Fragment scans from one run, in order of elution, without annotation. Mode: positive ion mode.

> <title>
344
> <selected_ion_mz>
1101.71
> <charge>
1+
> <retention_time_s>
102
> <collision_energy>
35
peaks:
339.21[6]
485.28[21]
486.24[7]
607.26[10]
647.36[28]
665.26[100]
892.37[7]
970.46[6]
1043.44[18]
1083.65[28]

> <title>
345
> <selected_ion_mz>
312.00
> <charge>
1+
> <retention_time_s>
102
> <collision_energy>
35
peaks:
204.00[18]
206.05[9]
210.14[5]
211.20[6]
246.10[56]
247.09[13]
248.06[31]
269.95[53]
283.02[11]
283.99[100]

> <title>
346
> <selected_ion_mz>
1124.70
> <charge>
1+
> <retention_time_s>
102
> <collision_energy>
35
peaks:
994.56[3]
995.69[7]
1038.73[3]
1062.70[2]
1065.64[33]
1066.65[100]
1067.78[2]
1096.68[3]
1105.73[11]
1106.66[25]

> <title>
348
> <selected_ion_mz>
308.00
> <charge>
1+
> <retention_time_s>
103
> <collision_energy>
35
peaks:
175.00[8]
180.07[4]
202.01[28]
208.15[8]
209.11[8]
238.06[3]
244.05[83]
245.11[11]
265.91[53]
280.05[100]

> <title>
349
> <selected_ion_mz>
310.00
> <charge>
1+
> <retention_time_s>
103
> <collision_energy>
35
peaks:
202.01[10]
204.00[19]
209.04[7]
244.11[28]
245.17[9]
246.08[53]
247.15[8]
267.92[54]
281.36[9]
282.01[100]

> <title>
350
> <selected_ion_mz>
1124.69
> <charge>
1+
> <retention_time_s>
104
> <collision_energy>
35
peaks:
994.64[7]
995.63[7]
1037.66[4]
1038.66[4]
1065.70[100]
1066.64[90]
1095.65[4]
1096.64[3]
1105.70[23]
1106.65[24]

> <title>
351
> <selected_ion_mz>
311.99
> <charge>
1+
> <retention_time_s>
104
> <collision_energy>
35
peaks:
177.01[7]
203.99[19]
206.05[8]
211.19[7]
246.09[58]
247.11[16]
248.04[33]
269.97[50]
283.22[17]
284.04[100]

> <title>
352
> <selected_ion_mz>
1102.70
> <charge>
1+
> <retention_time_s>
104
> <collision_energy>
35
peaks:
485.29[24]
486.28[14]
647.33[28]
648.40[14]
665.27[100]
666.29[40]
892.38[10]
1043.41[13]
1083.54[19]
1084.63[23]

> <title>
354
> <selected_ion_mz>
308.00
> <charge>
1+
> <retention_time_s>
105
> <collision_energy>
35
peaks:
175.06[9]
180.13[3]
201.97[27]
208.13[8]
209.16[9]
223.00[2]
244.04[85]
245.11[11]
265.92[48]
280.02[100]

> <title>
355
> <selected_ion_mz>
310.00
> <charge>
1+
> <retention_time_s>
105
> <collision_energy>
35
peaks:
177.10[4]
201.99[9]
204.09[18]
209.13[5]
244.06[26]
245.22[8]
246.04[60]
247.11[8]
267.90[53]
281.97[100]

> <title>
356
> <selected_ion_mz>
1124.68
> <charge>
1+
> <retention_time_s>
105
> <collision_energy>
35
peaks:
994.61[7]
995.66[6]
1037.63[4]
1038.67[3]
1065.68[100]
1066.62[92]
1095.72[5]
1096.70[3]
1105.69[23]
1106.67[24]

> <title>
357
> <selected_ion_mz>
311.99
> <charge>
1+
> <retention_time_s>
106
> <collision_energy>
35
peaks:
204.03[19]
206.03[10]
245.35[8]
246.11[56]
247.09[18]
248.06[33]
269.20[8]
269.97[46]
283.19[20]
284.04[100]

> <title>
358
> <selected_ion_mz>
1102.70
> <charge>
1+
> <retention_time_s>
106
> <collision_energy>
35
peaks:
485.31[26]
486.25[24]
647.29[35]
648.30[23]
665.29[100]
666.35[69]
892.35[14]
1044.56[18]
1083.62[22]
1084.58[40]

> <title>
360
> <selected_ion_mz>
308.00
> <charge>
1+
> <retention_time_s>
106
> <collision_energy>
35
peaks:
175.08[8]
180.16[3]
201.99[28]
208.11[7]
209.16[8]
238.03[3]
243.99[86]
245.01[14]
265.93[55]
280.05[100]

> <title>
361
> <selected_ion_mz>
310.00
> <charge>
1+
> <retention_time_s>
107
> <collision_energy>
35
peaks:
202.05[9]
204.09[17]
208.01[6]
209.00[8]
244.07[30]
245.33[6]
246.10[57]
247.03[7]
268.01[48]
281.99[100]

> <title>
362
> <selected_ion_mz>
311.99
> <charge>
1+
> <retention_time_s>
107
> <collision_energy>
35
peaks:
177.05[7]
204.00[20]
206.02[8]
211.21[5]
246.06[58]
247.06[12]
248.13[30]
269.96[62]
283.32[12]
284.10[100]

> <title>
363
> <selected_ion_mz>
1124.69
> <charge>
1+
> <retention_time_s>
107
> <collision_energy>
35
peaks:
863.48[3]
994.56[7]
995.62[6]
1038.60[4]
1065.68[100]
1066.63[93]
1095.66[4]
1096.65[3]
1105.68[21]
1106.67[26]

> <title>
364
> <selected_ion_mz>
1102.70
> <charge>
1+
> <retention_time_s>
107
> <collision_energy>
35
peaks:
485.35[25]
486.25[17]
607.23[13]
647.30[32]
648.37[23]
665.22[100]
666.23[66]
1043.60[16]
1083.57[19]
1084.66[42]

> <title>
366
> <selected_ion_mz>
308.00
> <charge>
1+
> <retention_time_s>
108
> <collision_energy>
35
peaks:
175.04[8]
180.17[3]
202.09[25]
208.11[7]
209.22[8]
237.93[2]
244.01[81]
245.05[12]
265.96[48]
280.03[100]

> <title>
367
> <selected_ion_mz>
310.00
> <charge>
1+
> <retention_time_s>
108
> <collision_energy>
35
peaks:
177.07[5]
202.13[8]
203.98[18]
209.13[5]
244.09[27]
245.14[10]
246.07[55]
247.14[6]
267.98[52]
281.96[100]

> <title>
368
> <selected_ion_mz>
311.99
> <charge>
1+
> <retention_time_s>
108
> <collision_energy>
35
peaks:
177.10[5]
203.94[18]
206.11[9]
211.06[6]
246.01[60]
247.10[14]
248.07[33]
269.93[65]
283.16[11]
284.00[100]

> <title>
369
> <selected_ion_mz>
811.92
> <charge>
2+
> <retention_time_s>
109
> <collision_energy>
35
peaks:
666.21[10]
680.30[45]
681.02[23]
723.13[17]
736.81[100]
737.53[57]
788.58[24]
793.78[11]
1165.58[19]
1166.54[10]

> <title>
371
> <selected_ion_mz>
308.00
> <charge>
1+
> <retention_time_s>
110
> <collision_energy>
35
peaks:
175.09[9]
180.18[3]
201.99[31]
208.27[9]
209.24[8]
222.98[2]
244.07[90]
245.02[11]
265.89[54]
279.97[100]

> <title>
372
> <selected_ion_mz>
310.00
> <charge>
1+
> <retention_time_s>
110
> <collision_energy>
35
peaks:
177.03[6]
202.11[10]
203.97[19]
209.09[6]
244.04[25]
245.29[8]
246.09[51]
247.15[7]
267.90[53]
282.08[100]

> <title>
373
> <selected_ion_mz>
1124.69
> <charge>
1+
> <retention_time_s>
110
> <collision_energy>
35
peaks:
994.60[6]
995.60[7]
1037.72[3]
1038.63[3]
1065.68[86]
1066.66[100]
1095.53[3]
1096.67[4]
1105.64[18]
1106.59[28]

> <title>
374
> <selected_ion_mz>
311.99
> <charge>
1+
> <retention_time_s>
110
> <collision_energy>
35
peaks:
177.09[5]
203.95[17]
205.98[9]
211.11[6]
246.11[53]
247.18[14]
248.07[29]
269.92[54]
283.12[13]
284.06[100]

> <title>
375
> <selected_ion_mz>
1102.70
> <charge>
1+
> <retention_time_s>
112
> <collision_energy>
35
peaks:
485.34[23]
486.30[19]
647.27[30]
648.27[23]
665.29[100]
666.42[69]
1043.68[14]
1044.53[13]
1083.48[15]
1084.52[48]

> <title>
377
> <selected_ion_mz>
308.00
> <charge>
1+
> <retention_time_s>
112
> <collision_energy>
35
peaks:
174.97[7]
180.17[3]
202.08[26]
208.17[6]
209.07[10]
237.90[2]
244.04[80]
245.04[12]
265.94[51]
280.07[100]

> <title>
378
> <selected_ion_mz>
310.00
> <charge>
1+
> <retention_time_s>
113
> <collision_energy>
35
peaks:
202.00[11]
204.05[18]
208.16[5]
209.22[6]
244.08[27]
245.12[5]
246.08[62]
247.15[7]
268.01[55]
282.06[100]

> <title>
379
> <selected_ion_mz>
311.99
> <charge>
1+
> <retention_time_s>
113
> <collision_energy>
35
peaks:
177.06[6]
203.99[20]
205.97[9]
210.10[5]
246.08[58]
247.07[15]
248.05[28]
269.94[57]
283.21[14]
284.04[100]

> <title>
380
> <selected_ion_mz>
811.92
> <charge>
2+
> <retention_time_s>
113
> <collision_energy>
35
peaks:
666.67[11]
680.29[35]
681.02[20]
722.86[8]
736.94[100]
737.94[12]
788.38[11]
789.04[11]
793.67[9]
1165.62[14]

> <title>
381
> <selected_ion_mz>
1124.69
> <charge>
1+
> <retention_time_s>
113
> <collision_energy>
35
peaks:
994.57[6]
995.63[7]
1037.71[2]
1038.68[3]
1065.62[70]
1066.65[100]
1095.67[2]
1096.70[4]
1105.70[16]
1106.66[23]

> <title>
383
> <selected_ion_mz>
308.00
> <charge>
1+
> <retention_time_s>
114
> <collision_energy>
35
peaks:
175.04[5]
180.17[4]
201.99[26]
208.12[6]
209.09[8]
223.05[3]
244.06[80]
245.10[11]
265.97[47]
280.00[100]

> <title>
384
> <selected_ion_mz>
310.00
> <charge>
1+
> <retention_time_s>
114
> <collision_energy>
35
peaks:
202.11[10]
204.00[19]
209.12[7]
244.02[28]
245.00[12]
246.02[61]
247.13[8]
267.93[60]
281.19[7]
282.09[100]

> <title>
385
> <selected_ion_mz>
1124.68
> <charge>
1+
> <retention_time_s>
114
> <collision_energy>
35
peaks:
899.64[2]
994.77[4]
995.64[8]
1038.67[4]
1065.74[62]
1066.64[100]
1067.62[2]
1096.70[4]
1105.58[10]
1106.58[32]

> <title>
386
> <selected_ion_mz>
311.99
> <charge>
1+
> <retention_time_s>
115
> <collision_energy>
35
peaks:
204.03[18]
206.09[9]
210.19[6]
211.20[6]
246.07[57]
247.06[16]
248.02[29]
269.84[57]
283.07[15]
284.04[100]

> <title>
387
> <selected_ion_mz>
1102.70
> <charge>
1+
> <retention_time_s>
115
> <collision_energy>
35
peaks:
485.31[26]
486.28[22]
647.25[29]
648.36[23]
665.28[100]
666.28[79]
892.41[14]
1044.36[20]
1083.56[11]
1084.68[53]

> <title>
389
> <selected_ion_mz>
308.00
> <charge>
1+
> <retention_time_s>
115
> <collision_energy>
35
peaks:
175.06[9]
202.04[30]
208.07[8]
209.07[10]
216.09[3]
237.92[3]
244.08[89]
245.08[12]
265.97[56]
279.98[100]

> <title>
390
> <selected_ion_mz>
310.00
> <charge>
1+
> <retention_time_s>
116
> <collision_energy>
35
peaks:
177.13[6]
202.04[10]
203.99[19]
209.20[6]
244.00[33]
245.23[8]
246.08[59]
247.17[8]
267.99[56]
281.98[100]

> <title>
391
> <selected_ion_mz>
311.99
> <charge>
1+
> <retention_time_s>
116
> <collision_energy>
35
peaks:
204.06[23]
206.05[11]
210.12[6]
246.15[68]
247.09[13]
248.13[37]
269.30[6]
269.93[65]
283.50[23]
284.12[100]

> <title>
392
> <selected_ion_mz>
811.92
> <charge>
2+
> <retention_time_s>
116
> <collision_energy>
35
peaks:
666.62[18]
680.19[39]
680.98[34]
723.40[12]
736.77[67]
737.49[100]
788.78[24]
1164.57[9]
1165.56[15]
1166.52[15]

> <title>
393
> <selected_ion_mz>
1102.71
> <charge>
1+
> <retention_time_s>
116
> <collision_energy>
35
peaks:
485.30[21]
486.27[13]
607.22[10]
647.26[29]
665.29[100]
666.37[25]
892.41[10]
1043.44[14]
1083.61[23]
1084.65[20]

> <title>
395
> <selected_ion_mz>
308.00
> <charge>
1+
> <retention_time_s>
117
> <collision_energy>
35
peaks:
174.96[8]
202.06[25]
208.09[7]
209.11[9]
223.01[3]
238.07[2]
244.07[93]
245.15[13]
265.99[52]
280.00[100]

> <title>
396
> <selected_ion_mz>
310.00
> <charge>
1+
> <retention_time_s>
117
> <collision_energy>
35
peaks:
176.96[5]
202.10[8]
204.04[17]
209.08[5]
244.02[25]
245.19[10]
246.04[54]
247.10[7]
267.90[55]
281.97[100]

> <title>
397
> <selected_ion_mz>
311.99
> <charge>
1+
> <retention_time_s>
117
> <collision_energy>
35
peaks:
204.01[22]
206.01[11]
210.09[6]
211.13[7]
246.11[58]
247.17[16]
248.10[29]
269.88[55]
283.09[14]
284.00[100]

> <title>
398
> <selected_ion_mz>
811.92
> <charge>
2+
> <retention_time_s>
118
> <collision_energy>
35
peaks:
666.51[10]
680.39[45]
722.86[9]
736.97[100]
788.40[13]
789.14[6]
793.67[8]
1164.53[6]
1165.55[14]
1166.60[7]

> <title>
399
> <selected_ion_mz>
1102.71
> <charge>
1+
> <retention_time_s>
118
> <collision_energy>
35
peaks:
485.31[22]
486.27[15]
647.31[31]
648.27[11]
665.28[100]
666.27[28]
892.38[12]
1043.40[15]
1083.57[19]
1084.64[22]

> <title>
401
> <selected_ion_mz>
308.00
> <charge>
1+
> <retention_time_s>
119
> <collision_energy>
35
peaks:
175.06[9]
180.15[4]
202.07[31]
208.08[7]
209.12[8]
216.17[2]
244.04[87]
245.13[11]
265.95[57]
280.01[100]

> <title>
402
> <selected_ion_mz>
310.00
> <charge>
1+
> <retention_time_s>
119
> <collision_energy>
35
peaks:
177.03[5]
202.01[12]
204.04[16]
209.19[6]
244.04[32]
245.22[5]
246.09[51]
247.14[6]
267.96[53]
281.97[100]

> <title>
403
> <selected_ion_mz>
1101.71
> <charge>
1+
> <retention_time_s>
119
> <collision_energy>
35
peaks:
485.26[16]
486.33[8]
607.32[9]
647.29[27]
665.22[100]
891.51[7]
892.41[7]
970.47[4]
1043.48[19]
1083.67[32]

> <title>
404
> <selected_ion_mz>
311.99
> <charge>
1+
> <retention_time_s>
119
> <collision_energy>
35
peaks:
203.96[19]
206.06[10]
210.10[5]
245.99[56]
247.02[15]
248.03[32]
249.09[6]
269.88[52]
283.24[13]
284.03[100]

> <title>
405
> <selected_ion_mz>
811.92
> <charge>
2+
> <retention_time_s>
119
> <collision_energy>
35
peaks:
666.26[13]
680.23[48]
680.94[33]
736.82[100]
737.53[69]
788.29[15]
789.04[17]
802.38[13]
1165.59[18]
1166.57[13]

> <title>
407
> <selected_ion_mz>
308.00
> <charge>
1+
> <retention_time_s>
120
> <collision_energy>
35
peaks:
175.04[6]
179.98[3]
202.02[26]
208.11[6]
209.07[8]
216.02[2]
244.07[86]
245.14[13]
266.00[53]
280.02[100]

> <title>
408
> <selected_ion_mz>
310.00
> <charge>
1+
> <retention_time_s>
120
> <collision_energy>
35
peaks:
177.06[6]
201.97[8]
203.95[21]
209.09[5]
244.06[25]
245.31[10]
246.10[55]
247.18[7]
267.93[53]
282.00[100]

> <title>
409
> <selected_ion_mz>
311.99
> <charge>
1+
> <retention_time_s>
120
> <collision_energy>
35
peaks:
177.04[6]
204.08[26]
206.02[11]
211.05[6]
246.09[74]
247.11[17]
248.01[35]
269.87[64]
283.51[31]
284.19[100]

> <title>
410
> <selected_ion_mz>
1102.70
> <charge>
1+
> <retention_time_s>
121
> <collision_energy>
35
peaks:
485.28[26]
486.29[17]
647.24[29]
648.32[18]
665.26[100]
666.34[72]
892.36[16]
1044.54[20]
1083.56[16]
1084.60[42]

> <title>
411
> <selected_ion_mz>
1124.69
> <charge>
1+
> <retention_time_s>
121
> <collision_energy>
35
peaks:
994.57[8]
995.72[7]
1037.63[4]
1038.64[3]
1065.68[100]
1066.65[90]
1095.74[4]
1096.73[3]
1105.69[24]
1106.68[23]

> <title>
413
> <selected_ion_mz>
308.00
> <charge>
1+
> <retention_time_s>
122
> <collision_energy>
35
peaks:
175.02[7]
180.15[3]
202.11[27]
208.09[8]
209.08[9]
216.12[2]
244.04[83]
245.08[11]
265.93[49]
280.01[100]

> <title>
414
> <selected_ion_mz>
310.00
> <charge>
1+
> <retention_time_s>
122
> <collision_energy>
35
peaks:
177.04[5]
202.03[9]
204.02[19]
209.10[5]
244.02[28]
245.10[8]
246.08[59]
247.12[9]
267.94[49]
281.94[100]

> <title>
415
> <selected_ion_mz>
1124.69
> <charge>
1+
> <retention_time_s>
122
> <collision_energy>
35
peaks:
994.56[7]
995.60[7]
1037.64[3]
1038.67[4]
1065.69[88]
1066.66[100]
1095.66[3]
1096.62[4]
1105.64[20]
1106.62[27]

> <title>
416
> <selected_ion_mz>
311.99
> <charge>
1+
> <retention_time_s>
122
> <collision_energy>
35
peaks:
177.08[6]
203.94[19]
206.07[9]
210.06[6]
246.08[56]
247.11[17]
248.06[32]
269.90[55]
283.07[13]
283.98[100]

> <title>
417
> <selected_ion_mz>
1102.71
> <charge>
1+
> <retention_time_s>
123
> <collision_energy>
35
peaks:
485.27[26]
486.23[20]
647.30[33]
648.36[24]
665.25[100]
666.29[75]
892.39[12]
1044.58[21]
1083.61[18]
1084.55[39]

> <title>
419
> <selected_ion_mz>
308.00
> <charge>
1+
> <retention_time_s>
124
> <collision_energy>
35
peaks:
175.11[8]
180.15[3]
202.02[28]
208.04[7]
209.08[9]
238.06[2]
244.03[88]
245.15[11]
265.95[56]
280.03[100]

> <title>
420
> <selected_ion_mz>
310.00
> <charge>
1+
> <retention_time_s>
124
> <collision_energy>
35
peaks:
202.10[8]
203.96[18]
208.13[5]
209.18[6]
244.06[31]
245.07[7]
246.07[59]
247.13[8]
267.90[51]
281.93[100]

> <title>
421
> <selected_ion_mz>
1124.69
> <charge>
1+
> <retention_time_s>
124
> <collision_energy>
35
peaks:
863.63[3]
994.60[5]
995.68[8]
1038.62[4]
1065.62[85]
1066.59[100]
1095.61[3]
1096.69[4]
1105.65[20]
1106.64[23]

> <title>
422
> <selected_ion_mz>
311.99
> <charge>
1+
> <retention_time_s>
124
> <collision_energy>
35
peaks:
177.03[6]
204.08[19]
206.07[10]
210.09[6]
246.05[66]
247.08[13]
248.11[29]
269.89[58]
283.09[10]
284.04[100]

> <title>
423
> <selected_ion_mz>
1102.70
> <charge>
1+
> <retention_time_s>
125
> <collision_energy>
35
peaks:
485.26[19]
486.22[16]
647.27[29]
648.33[22]
665.23[100]
666.29[68]
892.39[13]
1044.50[20]
1083.52[19]
1084.55[34]

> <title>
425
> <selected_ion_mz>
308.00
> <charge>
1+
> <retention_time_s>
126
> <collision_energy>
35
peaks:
175.06[10]
180.11[4]
202.13[26]
208.07[7]
209.13[11]
216.05[3]
244.04[82]
245.09[15]
266.02[53]
279.98[100]

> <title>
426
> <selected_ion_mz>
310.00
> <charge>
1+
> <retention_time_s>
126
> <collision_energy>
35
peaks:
177.09[5]
202.07[10]
204.13[16]
209.04[7]
244.09[29]
245.10[5]
246.07[57]
247.06[7]
268.01[53]
281.98[100]

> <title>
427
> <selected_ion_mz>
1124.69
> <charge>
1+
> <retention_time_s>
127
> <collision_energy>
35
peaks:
994.61[6]
995.62[6]
1037.72[3]
1038.69[4]
1065.71[73]
1066.66[100]
1095.67[3]
1096.66[3]
1105.69[16]
1106.63[24]

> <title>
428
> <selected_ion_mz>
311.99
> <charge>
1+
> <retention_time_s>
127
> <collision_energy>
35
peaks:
204.00[22]
206.10[9]
210.07[6]
211.18[7]
246.03[60]
247.10[18]
248.05[35]
269.99[51]
282.98[15]
284.00[100]

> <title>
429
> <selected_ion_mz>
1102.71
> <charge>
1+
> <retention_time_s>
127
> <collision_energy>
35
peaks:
485.24[21]
486.34[24]
647.22[26]
648.30[28]
665.22[100]
666.25[83]
892.39[14]
1044.46[24]
1083.56[14]
1084.64[44]

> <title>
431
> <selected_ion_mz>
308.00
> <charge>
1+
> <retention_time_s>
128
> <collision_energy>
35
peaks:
175.01[11]
180.03[3]
201.99[29]
208.16[6]
209.17[8]
237.97[3]
244.03[89]
245.02[11]
265.89[53]
280.03[100]

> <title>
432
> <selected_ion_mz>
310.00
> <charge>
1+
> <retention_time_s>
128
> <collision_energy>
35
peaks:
202.04[10]
204.07[18]
208.08[6]
209.08[6]
244.06[31]
245.17[7]
246.06[55]
247.07[8]
267.97[53]
282.05[100]

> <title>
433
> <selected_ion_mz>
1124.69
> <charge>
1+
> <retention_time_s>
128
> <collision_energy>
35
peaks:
994.64[7]
995.73[6]
1037.69[4]
1038.67[4]
1065.69[100]
1066.63[93]
1095.69[4]
1096.70[3]
1105.74[25]
1106.69[21]

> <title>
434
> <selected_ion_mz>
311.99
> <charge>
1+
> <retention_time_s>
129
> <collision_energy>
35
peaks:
177.06[7]
203.98[21]
206.01[8]
211.15[7]
246.11[62]
247.12[18]
248.03[32]
269.99[52]
283.02[13]
283.99[100]

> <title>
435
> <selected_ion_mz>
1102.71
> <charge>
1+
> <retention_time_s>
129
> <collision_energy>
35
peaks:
485.41[18]
486.30[17]
647.32[27]
648.34[28]
665.21[90]
666.34[100]
892.49[17]
1043.54[11]
1044.45[23]
1084.61[41]

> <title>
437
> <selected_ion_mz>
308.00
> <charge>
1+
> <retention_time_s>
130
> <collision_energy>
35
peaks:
174.95[8]
180.15[3]
202.01[29]
208.24[8]
209.23[10]
238.08[3]
244.07[91]
245.11[12]
266.01[58]
280.00[100]

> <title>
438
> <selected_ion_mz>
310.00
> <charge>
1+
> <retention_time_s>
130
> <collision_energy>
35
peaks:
177.11[5]
202.06[9]
204.01[15]
209.18[6]
244.03[27]
245.24[9]
246.10[50]
247.09[6]
267.92[47]
282.02[100]

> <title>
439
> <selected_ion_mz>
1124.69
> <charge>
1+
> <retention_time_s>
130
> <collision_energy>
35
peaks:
994.55[5]
995.64[5]
1037.85[2]
1038.69[3]
1065.65[48]
1066.60[100]
1095.63[2]
1096.66[4]
1105.64[11]
1106.62[27]

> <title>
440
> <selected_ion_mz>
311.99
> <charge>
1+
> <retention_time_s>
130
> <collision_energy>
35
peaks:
177.08[8]
204.05[18]
206.10[12]
211.04[6]
246.08[59]
247.10[13]
248.04[28]
270.04[53]
283.12[12]
284.12[100]

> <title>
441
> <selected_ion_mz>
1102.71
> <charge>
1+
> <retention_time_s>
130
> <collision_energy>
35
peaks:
485.26[20]
486.29[16]
607.29[11]
647.30[29]
648.38[14]
665.21[100]
666.25[49]
1043.51[19]
1083.63[20]
1084.68[29]

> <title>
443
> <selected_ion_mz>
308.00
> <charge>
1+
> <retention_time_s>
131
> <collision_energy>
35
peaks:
174.96[10]
180.17[4]
202.02[27]
208.11[7]
209.20[8]
237.94[3]
244.00[88]
244.98[14]
265.98[54]
280.07[100]

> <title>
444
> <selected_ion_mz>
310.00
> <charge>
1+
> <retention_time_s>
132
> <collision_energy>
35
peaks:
176.98[5]
202.09[9]
204.10[18]
209.09[6]
244.05[29]
245.31[9]
246.11[55]
247.06[8]
267.95[56]
281.93[100]

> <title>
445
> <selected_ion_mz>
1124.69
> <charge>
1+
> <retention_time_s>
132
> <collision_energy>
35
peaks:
994.55[6]
995.61[7]
1037.66[2]
1038.68[4]
1065.59[66]
1066.64[100]
1095.57[3]
1096.58[3]
1105.65[16]
1106.63[25]

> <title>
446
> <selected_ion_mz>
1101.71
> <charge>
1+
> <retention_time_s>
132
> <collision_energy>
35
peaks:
485.32[17]
486.23[7]
607.33[9]
647.25[29]
665.23[100]
891.42[8]
892.40[5]
970.51[6]
1043.42[18]
1083.61[26]

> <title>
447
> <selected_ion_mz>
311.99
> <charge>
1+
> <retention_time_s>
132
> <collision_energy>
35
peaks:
177.09[6]
203.97[22]
205.99[10]
211.18[6]
246.01[61]
247.00[14]
248.00[31]
269.95[53]
283.15[9]
284.04[100]

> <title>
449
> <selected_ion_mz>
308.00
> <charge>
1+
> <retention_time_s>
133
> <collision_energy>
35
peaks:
175.02[7]
180.07[4]
202.05[32]
208.13[7]
209.17[8]
237.97[3]
244.03[88]
245.14[12]
265.93[50]
280.00[100]

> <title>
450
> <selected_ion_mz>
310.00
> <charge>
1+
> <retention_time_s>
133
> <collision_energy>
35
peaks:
176.94[7]
202.09[9]
204.04[22]
209.19[5]
244.06[28]
245.08[5]
246.06[56]
247.07[7]
267.92[57]
281.94[100]

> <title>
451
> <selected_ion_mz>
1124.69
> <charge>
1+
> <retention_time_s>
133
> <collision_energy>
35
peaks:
994.57[7]
995.60[7]
1037.64[3]
1038.69[5]
1065.65[99]
1066.65[100]
1095.52[4]
1096.67[3]
1105.64[20]
1106.63[26]

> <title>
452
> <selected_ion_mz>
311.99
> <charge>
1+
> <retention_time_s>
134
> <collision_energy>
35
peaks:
177.02[6]
204.06[19]
206.03[9]
211.12[6]
246.07[63]
247.05[13]
247.99[31]
269.92[53]
283.01[10]
284.03[100]

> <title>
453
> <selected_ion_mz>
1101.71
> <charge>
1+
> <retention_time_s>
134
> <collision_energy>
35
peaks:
485.31[17]
486.31[8]
607.26[8]
647.33[29]
665.29[100]
891.42[8]
892.31[7]
970.45[7]
1043.57[15]
1083.59[32]

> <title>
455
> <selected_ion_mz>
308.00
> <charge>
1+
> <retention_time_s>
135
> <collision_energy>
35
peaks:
175.04[8]
180.06[3]
202.07[28]
208.09[7]
209.09[10]
238.01[3]
244.08[92]
245.06[15]
265.96[55]
280.00[100]

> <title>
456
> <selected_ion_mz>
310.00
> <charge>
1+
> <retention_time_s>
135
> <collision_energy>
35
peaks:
176.98[5]
201.99[11]
204.01[23]
209.11[5]
210.10[5]
244.14[31]
245.99[69]
247.05[9]
268.00[49]
281.95[100]

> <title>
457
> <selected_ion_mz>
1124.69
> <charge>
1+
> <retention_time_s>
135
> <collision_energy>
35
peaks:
994.60[7]
995.59[7]
1037.65[3]
1038.74[3]
1065.70[100]
1066.63[93]
1095.61[3]
1096.74[3]
1105.70[21]
1106.66[22]

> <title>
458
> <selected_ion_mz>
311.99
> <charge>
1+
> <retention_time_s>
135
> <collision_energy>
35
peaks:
177.00[6]
204.06[17]
206.10[9]
246.09[65]
247.10[19]
248.07[34]
269.16[7]
269.94[56]
283.15[16]
284.02[100]

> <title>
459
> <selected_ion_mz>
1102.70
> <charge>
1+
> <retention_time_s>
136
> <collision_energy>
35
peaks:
485.23[25]
486.22[17]
647.24[26]
648.35[17]
665.26[100]
666.35[47]
1043.39[11]
1044.41[17]
1083.57[15]
1084.52[34]

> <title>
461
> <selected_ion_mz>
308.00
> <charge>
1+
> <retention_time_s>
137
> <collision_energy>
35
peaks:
175.01[8]
180.11[4]
202.09[29]
208.03[7]
209.10[10]
223.03[4]
244.06[87]
245.13[11]
265.94[55]
280.02[100]

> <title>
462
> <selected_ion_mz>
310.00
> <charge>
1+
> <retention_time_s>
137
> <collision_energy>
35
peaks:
177.04[5]
201.97[11]
204.01[18]
209.20[5]
244.04[28]
245.10[7]
246.02[53]
247.13[10]
267.90[60]
282.07[100]

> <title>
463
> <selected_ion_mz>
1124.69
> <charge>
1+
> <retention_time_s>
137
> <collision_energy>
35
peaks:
994.61[7]
995.62[7]
1037.73[4]
1038.68[3]
1065.68[90]
1066.63[100]
1095.70[3]
1096.76[4]
1105.71[20]
1106.67[25]
